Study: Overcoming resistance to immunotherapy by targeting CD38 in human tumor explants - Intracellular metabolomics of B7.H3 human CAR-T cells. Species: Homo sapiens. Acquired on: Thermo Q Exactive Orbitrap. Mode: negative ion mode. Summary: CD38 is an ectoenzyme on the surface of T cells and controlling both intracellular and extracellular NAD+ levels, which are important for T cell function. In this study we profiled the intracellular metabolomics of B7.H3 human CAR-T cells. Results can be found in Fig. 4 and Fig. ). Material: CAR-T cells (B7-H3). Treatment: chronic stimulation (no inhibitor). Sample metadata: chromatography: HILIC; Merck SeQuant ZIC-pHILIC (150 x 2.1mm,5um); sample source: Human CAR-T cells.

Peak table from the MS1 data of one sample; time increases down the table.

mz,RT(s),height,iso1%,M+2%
120.056,338,3.4e5,-,-
175.062,338,3.1e5,-,-
164.056,338,2.3e5,-,-
225.089,338,1.5e5,-,-
174.954,338,1.5e5,-,-
326.088,340,1.4e5,-,-
199.072,341,3.7e5,-,-
144.030,341,2.4e5,-,-
198.040,345,6.0e5,-,-
116.035,345,4.8e5,-,-
294.993,346,6.3e5,-,-
293.996,346,1.7e5,-,-
351.019,346,1.6e5,-,-
130.041,348,3.6e5,-,-
294.903,348,1.9e5,-,-
132.056,349,1.2e6,-,-
154.947,349,8.0e5,-,-
121.052,349,7.2e5,-,-
171.067,349,5.6e5,-,-
148.051,349,4.9e5,-,-
175.062,349,3.5e5,-,-
154.051,349,3.2e5,-,-
147.067,349,2.7e5,-,-
370.868,349,2.5e5,-,-
257.077,349,2.1e5,-,-
334.896,349,2.0e5,-,-
400.867,349,1.7e5,-,-
91.030,349,1.6e5,-,-
244.063,349,1.6e5,-,-
344.975,354,2.0e5,-,-
111.020,355,3.5e5,-,-
171.041,355,1.9e5,-,-
131.090,359,6.0e5,-,-
206.066,359,3.1e5,-,-
267.073,359,2.6e5,-,-
257.924,359,1.5e5,-,-
112.988,361,2.2e5,-,-
215.067,362,1.7e5,-,-
390.067,369,2.2e5,-,-
275.088,370,1.7e5,-,-
277.056,372,1.9e5,-,-
177.040,374,2.7e5,-,-
319.030,374,1.7e5,-,-
142.998,377,1.4e6,-,-
383.046,377,5.5e5,15,-
71.014,377,4.9e5,-,-
391.032,377,2.2e5,-,-
390.981,377,2.0e5,-,-
346.041,377,2.0e5,-,-
209.030,377,1.8e5,-,-
370.868,377,1.7e5,-,-
364.052,379,1.3e6,15,4
99.008,379,9.3e5,5,-
301.020,379,6.8e5,14,-
112.988,379,5.0e5,-,-
161.009,379,4.8e5,-,-
186.045,379,4.7e5,-,-
355.051,379,2.4e5,-,-
90.027,379,2.3e5,-,-
233.030,380,1.4e6,10,-
226.996,380,8.2e5,-,-
190.035,380,6.0e5,9,-
347.025,380,5.5e5,-,-
228.993,380,2.9e5,-,-
230.086,380,1.9e5,-,-
185.009,380,1.7e5,-,-
381.031,380,1.7e5,-,-
153.054,380,1.5e5,-,-
201.088,381,1.4e6,9,87
172.025,381,1.1e6,7,-
148.043,381,6.7e5,9,-
346.084,381,1.7e5,-,-
289.037,382,1.2e6,9,-
288.040,382,3.4e5,-,-
310.901,382,2.1e5,-,-
354.960,382,1.5e5,-,-
320.062,384,5.5e5,-,-
302.051,386,3.9e5,-,-
236.060,387,2.0e5,-,-
152.002,388,1.4e5,-,-
204.970,390,2.7e5,-,-
205.035,390,2.1e5,-,-
242.078,393,1.6e5,-,-
366.039,402,5.7e5,-,-
367.040,409,1.4e5,-,-
254.015,410,1.1e6,9,-
340.924,410,3.5e5,-,-
236.004,410,2.4e5,-,-
280.957,410,1.7e5,-,-
246.981,412,3.2e5,-,-
276.931,412,2.5e5,-,-
159.015,412,1.9e5,-,-
181.009,415,3.1e5,-,-
257.986,415,2.9e5,-,-
194.991,415,1.8e5,-,-
255.012,416,1.7e5,-,-
223.019,419,1.5e5,-,-
201.025,420,8.4e5,10,12
99.006,420,6.5e5,-,-
213.088,420,4.9e5,15,-
